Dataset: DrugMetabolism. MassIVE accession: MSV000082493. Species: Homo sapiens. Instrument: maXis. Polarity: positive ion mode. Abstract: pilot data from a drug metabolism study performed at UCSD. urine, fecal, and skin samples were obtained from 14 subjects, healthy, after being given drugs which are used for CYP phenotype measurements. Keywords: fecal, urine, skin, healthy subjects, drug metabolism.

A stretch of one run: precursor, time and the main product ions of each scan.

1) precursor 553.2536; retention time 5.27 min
97.1033,994
99.0758,828
174.9910,1622
197.9706,960
247.2073,994
257.0277,1027
297.2476,994
299.3428,1490
305.2055,795
313.1208,1092
355.2658,927
361.2275,828
370.2814,927
383.3335,1523
405.7242,894
496.4438,1092
510.0677,828
515.3679,1655
550.4603,1523
550.6422,4934
551.6490,861
553.2577,9999

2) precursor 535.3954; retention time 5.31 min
119.0841,1068
137.0539,971
153.0926,1133
192.9734,1294
200.9590,1100
219.1724,1327
274.2720,971
291.0339,1068
339.2453,4982
340.2528,1133
341.2550,971
369.9207,1489
385.3258,1489
391.3652,1456
392.3384,1359
431.3619,1423
470.7651,1003
488.3990,1359
519.2688,1100
533.3741,1942
533.4453,971
535.3995,9999

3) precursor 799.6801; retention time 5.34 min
140.0656,370
184.0728,9999
193.0811,321
206.8964,311
224.9327,253
311.1347,292
316.7363,263
424.2027,272
477.7120,360
494.9898,321
506.3823,311
514.2786,282
560.3063,428
585.3325,428
633.4962,438
660.7160,360
661.3149,272
670.6926,399
677.4999,263
685.6021,399
729.3323,321
763.5972,301

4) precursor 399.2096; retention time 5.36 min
117.9571,805
160.1336,805
170.0341,991
171.1131,898
175.0002,1083
184.0779,1207
263.2593,557
311.2886,867
313.7677,588
313.8399,681
315.1505,774
363.3188,898
399.2103,9999

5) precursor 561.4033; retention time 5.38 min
152.0038,2831
158.1125,3363
245.0730,2212
282.2728,4600
299.3036,2123
309.3287,2831
310.3139,4513
317.2310,2389
327.3383,9999
337.2354,2477
339.2448,2566
365.2981,2212
413.2212,2831
416.3595,2566
497.2535,2654
499.3363,2123
503.3589,2654
517.1707,2920
541.2573,2477
559.3521,2743
559.3896,3539
559.5292,3539

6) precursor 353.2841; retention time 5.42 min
75.0255,4055
77.0140,2973
89.0406,2163
101.0420,2704
111.0651,2567
113.0794,2163
119.0852,2298
141.1097,4394
147.1227,2704
174.0159,2637
185.0119,2095
313.2910,9999
331.1838,2567
331.3059,6691
332.1799,2567
338.3470,2704
339.2786,2500
349.1835,3108
349.3064,3853
351.1809,3649
351.2545,4257
351.3115,2298

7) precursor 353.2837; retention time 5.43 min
95.0833,2040
97.0980,1414
99.0625,1184
117.0684,1579
127.0916,1644
131.0878,1842
137.1327,1382
149.0989,1776
158.9946,1809
167.9956,1348
181.0508,1217
191.1465,1546
195.0857,1842
243.0576,1152
266.9951,1448
298.2520,1678
313.2910,3455
331.3067,9999
349.1856,2236
349.3195,1448
351.2024,1217
351.2939,2467

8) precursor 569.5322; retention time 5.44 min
195.0690,671
219.1371,515
248.1682,624
255.8448,530
282.2794,796
283.2866,687
296.3039,718
317.2522,749
326.6833,530
382.2838,530
402.1350,515
439.2250,546
509.3942,593
531.3057,608
532.4366,733
534.3137,889
552.5307,1186
566.4295,546
566.5653,1030
566.6224,546
567.3991,1716
569.5341,9999

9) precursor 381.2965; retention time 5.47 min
183.0538,490
185.0106,901
189.0030,821
197.0649,399
199.0250,422
203.0273,638
209.0853,467
213.0435,388
223.0723,718
237.1090,467
268.0858,388
337.1646,798
337.1886,502
338.3363,582
339.1795,1220
340.1888,798
357.2076,947
358.1953,547
359.1967,787
379.1635,410
379.1981,410
381.3017,9999

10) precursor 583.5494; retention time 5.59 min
107.0751,1666
107.8960,1583
185.8971,1166
190.8935,1750
258.8122,1166
286.1473,1500
291.8483,1250
294.8844,1333
299.1417,4167
315.2215,3459
323.1450,1374
332.3115,1333
361.2276,3459
382.2802,1250
467.1526,1459
487.3804,1333
505.2708,1583
513.3212,1333
566.5424,2583
581.3840,1833
581.4254,1417
583.5483,9999

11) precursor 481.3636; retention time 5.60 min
173.9899,504
184.8954,855
210.0201,943
223.9985,702
255.2348,1118
260.1684,504
299.1636,614
304.8253,680
334.0240,504
377.1690,877
419.3560,702
435.3412,548
435.7962,768
440.3887,570
463.3942,526
465.3594,746
466.7217,438
478.3433,504
479.1979,1096
479.2700,1886
479.3870,636
481.3669,9999

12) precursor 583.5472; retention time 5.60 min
153.1165,1152
184.8928,1244
207.1022,1612
215.0594,1612
264.9512,1014
271.1043,1244
271.1917,1521
279.2272,1152
298.1256,1106
299.1388,1198
315.1961,2027
385.7718,1152
445.0874,1752
493.3199,1060
505.2907,1244
518.3345,1014
523.3044,1014
527.3069,1290
546.3580,1014
557.4312,1752
567.4073,2027
583.5524,9999
